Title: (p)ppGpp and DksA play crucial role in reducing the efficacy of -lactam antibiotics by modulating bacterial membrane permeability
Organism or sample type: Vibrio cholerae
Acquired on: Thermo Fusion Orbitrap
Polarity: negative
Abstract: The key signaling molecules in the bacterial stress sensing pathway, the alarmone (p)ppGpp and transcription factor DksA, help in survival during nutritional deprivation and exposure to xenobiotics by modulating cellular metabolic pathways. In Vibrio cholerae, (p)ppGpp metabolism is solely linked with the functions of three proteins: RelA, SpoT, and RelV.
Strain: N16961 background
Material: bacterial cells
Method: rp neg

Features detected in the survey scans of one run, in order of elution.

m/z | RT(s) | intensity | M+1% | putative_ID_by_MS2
223.000 | 520 | 4.1e4 | - |
262.992 | 522 | 9.3e4 | - |
264.992 | 524 | 4.3e5 | 7 |
296.998 | 526 | 1.7e5 | - |
341.004 | 526 | 1.5e5 | - |
201.113 | 526 | 1.1e5 | - | C10H17O4-
310.931 | 526 | 5.6e4 | - |
373.010 | 527 | 1.5e5 | - |
310.997 | 527 | 6.9e4 | - |
238.995 | 527 | 6.0e4 | - |
248.997 | 527 | 5.5e4 | - |
246.981 | 529 | 1.3e5 | - |
387.026 | 529 | 6.3e4 | - |
265.951 | 529 | 4.4e4 | - |
378.919 | 531 | 5.3e4 | - |
368.999 | 531 | 5.0e4 | - |
401.006 | 531 | 4.4e4 | - |
312.973 | 531 | 4.0e4 | - |
358.995 | 533 | 1.6e5 | 9 |
452.923 | 533 | 4.5e4 | - |
326.989 | 534 | 1.7e5 | 7 |
268.986 | 534 | 4.1e4 | - |
748.174 | 536 | 1.6e5 | - |
405.017 | 536 | 1.0e5 | 11 |
384.936 | 536 | 6.8e4 | - |
238.932 | 536 | 5.5e4 | - |
226.966 | 536 | 4.9e4 | - |
391.001 | 538 | 1.6e5 | - |
281.003 | 538 | 4.1e4 | - |
248.961 | 540 | 1.9e5 | - |
253.108 | 540 | 7.0e4 | - |
245.002 | 540 | 5.7e4 | - |
333.938 | 540 | 5.1e4 | - |
306.919 | 540 | 4.9e4 | - |
386.990 | 540 | 4.6e4 | - |
329.004 | 540 | 4.3e4 | - |
316.948 | 542 | 1.2e5 | - |
344.979 | 542 | 8.6e4 | - |
361.010 | 542 | 4.9e4 | - |
385.010 | 542 | 4.3e4 | - |
284.997 | 542 | 3.9e4 | - |
251.093 | 543 | 1.9e5 | - | C13H15O5-
256.986 | 543 | 1.5e5 | - |
259.001 | 543 | 1.1e5 | - |
102.957 | 543 | 1.1e5 | - |
320.998 | 543 | 6.4e4 | - |
280.983 | 543 | 6.0e4 | - |
306.998 | 543 | 5.6e4 | - |
343.004 | 543 | 4.5e4 | - |
418.996 | 543 | 4.4e4 | - |
357.000 | 543 | 4.3e4 | - |
423.007 | 545 | 1.3e5 | 10 |
437.023 | 545 | 6.6e4 | - |
278.987 | 545 | 5.0e4 | - |
300.992 | 545 | 4.3e4 | - |
376.985 | 547 | 1.2e5 | - |
451.002 | 547 | 4.5e4 | - |
419.032 | 547 | 4.0e4 | - |
465.018 | 547 | 3.9e4 | - |
282.982 | 549 | 1.2e5 | - |
440.998 | 549 | 1.1e5 | - |
328.988 | 549 | 7.0e4 | - |
379.001 | 549 | 6.1e4 | - |
455.014 | 551 | 9.4e4 | 13 |
469.029 | 551 | 6.3e4 | - |
305.003 | 551 | 6.2e4 | - |
346.994 | 551 | 5.3e4 | - |
294.982 | 551 | 4.7e4 | - |
483.008 | 551 | 4.6e4 | - |
314.989 | 552 | 2.5e5 | - |
408.992 | 552 | 1.0e5 | - |
360.994 | 552 | 6.9e4 | - |
338.989 | 552 | 5.9e4 | - |
313.120 | 552 | 5.1e4 | - |
403.001 | 552 | 5.0e4 | - |
337.009 | 552 | 4.6e4 | - |
374.990 | 552 | 4.5e4 | - |
193.087 | 554 | 7.0e5 | - | C11H13O3-
274.976 | 554 | 1.2e5 | - |
318.982 | 554 | 4.4e4 | - |
253.145 | 556 | 4.4e5 | - |
207.103 | 556 | 2.3e5 | - |
251.093 | 556 | 2.2e5 | - |
240.991 | 556 | 4.6e4 | - |
473.004 | 558 | 9.9e4 | - |
487.020 | 558 | 9.6e4 | - |
480.310 | 558 | 4.9e4 | 23 |
350.989 | 558 | 4.5e4 | - |
519.026 | 559 | 6.6e4 | - |
458.989 | 559 | 6.0e4 | - |
370.995 | 559 | 5.4e4 | - |
324.989 | 559 | 5.2e4 | - |
353.004 | 559 | 4.7e4 | - |
501.035 | 559 | 4.4e4 | - |
356.979 | 559 | 4.0e4 | - |
334.993 | 559 | 4.0e4 | - |
322.994 | 561 | 7.5e4 | - |
343.000 | 561 | 6.3e4 | - |
435.007 | 561 | 5.3e4 | - |
325.009 | 561 | 5.0e4 | - |
298.993 | 561 | 4.9e4 | - |
500.999 | 561 | 4.5e4 | - |
394.976 | 561 | 4.4e4 | - |
302.987 | 561 | 4.2e4 | - |
451.039 | 561 | 4.1e4 | - |
420.992 | 561 | 4.1e4 | - |
505.010 | 563 | 1.0e5 | 14 |
537.017 | 563 | 8.5e4 | - |
355.000 | 563 | 6.8e4 | - |
551.032 | 563 | 5.1e4 | - |
426.982 | 563 | 4.0e4 | - |
375.006 | 565 | 4.0e4 | - |
420.251 | 567 | 8.0e6 | 24 | C22H34N3O5-
374.245 | 567 | 1.3e6 | 21 | C21H32N3O3-
410.222 | 567 | 4.4e5 | - |
412.219 | 567 | 1.4e5 | - |
396.991 | 567 | 5.0e4 | - |
523.001 | 568 | 8.1e4 | - |
467.014 | 570 | 5.0e4 | - |
565.011 | 570 | 3.9e4 | - |
309.171 | 572 | 1.3e5 | - |
490.995 | 572 | 6.7e4 | - |
452.998 | 572 | 4.8e4 | - |
293.176 | 574 | 1.7e6 | 18 |
361.163 | 574 | 1.5e5 | - |
555.007 | 574 | 7.7e4 | - |
372.990 | 574 | 6.8e4 | - |
388.986 | 574 | 4.4e4 | - |
392.997 | 574 | 4.1e4 | - |
447.135 | 575 | 4.9e5 | - | C19H29O8P2-
587.014 | 575 | 8.0e4 | - |
569.023 | 575 | 6.3e4 | - |
360.990 | 575 | 6.1e4 | - |
323.259 | 575 | 4.2e4 | - |
340.984 | 577 | 6.2e4 | - |
285.126 | 579 | 1.7e5 | - |
572.998 | 579 | 5.8e4 | - |
485.004 | 579 | 5.1e4 | - |
583.039 | 579 | 4.9e4 | - |
651.026 | 581 | 5.6e4 | - |
540.992 | 581 | 5.3e4 | - |
599.014 | 581 | 4.9e4 | - |
517.011 | 581 | 4.6e4 | - |
581.023 | 581 | 4.4e4 | - |
615.009 | 581 | 4.0e4 | - |
194.082 | 583 | 7.4e5 | - | C10H12NO3-
619.020 | 583 | 7.7e4 | - |
637.011 | 583 | 7.0e4 | - |
601.029 | 583 | 6.9e4 | - |
605.004 | 583 | 6.5e4 | - |
549.017 | 583 | 4.9e4 | - |
502.995 | 583 | 4.5e4 | - |
547.001 | 583 | 4.4e4 | - |
437.003 | 583 | 4.3e4 | - |
470.989 | 583 | 4.0e4 | - |
683.032 | 583 | 4.0e4 | - |
535.001 | 583 | 3.9e4 | - |
688.493 | 584 | 1.6e6 | 39 |
756.480 | 584 | 1.2e5 | 40 |
633.036 | 584 | 5.0e4 | - |
669.017 | 584 | 4.9e4 | - |
655.001 | 584 | 4.3e4 | - |
469.009 | 584 | 4.0e4 | - |
454.994 | 584 | 3.9e4 | - |
590.989 | 584 | 3.8e4 | - |
567.007 | 586 | 5.6e4 | - |
390.981 | 586 | 4.9e4 | - |
584.998 | 590 | 4.4e4 | - |
617.004 | 592 | 3.9e4 | - |
266.104 | 595 | 1.9e5 | - |
468.237 | 597 | 9.8e4 | - |
485.283 | 597 | 7.2e4 | 30 |
215.165 | 599 | 2.8e5 | - |
717.472 | 599 | 1.9e5 | 43 | PG 32:2, C38H71O10P [M-H]-
702.508 | 599 | 4.2e4 | 42 |
396.216 | 600 | 5.4e4 | - | LPE 12:0, C17H36NO7P [M-H]-
233.155 | 602 | 3.6e5 | - |
295.138 | 602 | 6.1e4 | 19 |
440.242 | 602 | 5.1e4 | - |
686.477 | 604 | 4.1e4 | 50 |
422.232 | 606 | 2.9e5 | 19 | LPE 14:1, C19H38NO7P [M-H]-
283.138 | 606 | 1.3e5 | - |
313.239 | 608 | 9.5e4 | - |
714.508 | 609 | 5.3e6 | 43 |
782.496 | 609 | 3.7e5 | 46 | C40H74NNaO10P-
850.483 | 609 | 7.6e4 | 47 |
787.475 | 609 | 7.2e4 | 46 |
777.504 | 609 | 4.1e4 | 44 |
241.181 | 611 | 1.3e5 | - |
466.258 | 611 | 1.2e5 | - | C21H41NO8P-
265.148 | 616 | 2.4e7 | 13 | C12H26O4S [M-H]-
333.135 | 616 | 2.8e5 | 13 |
350.126 | 616 | 4.4e4 | - |
980.664 | 616 | 4.4e4 | - |
270.207 | 618 | 1.9e5 | - |
307.159 | 618 | 8.1e4 | - |
309.153 | 622 | 1.5e5 | 18 |
297.153 | 624 | 1.3e7 | 17 | C16H25O3S-
424.247 | 624 | 2.6e6 | 22 |
365.140 | 624 | 1.9e5 | 18 | C17H26NaO5S-
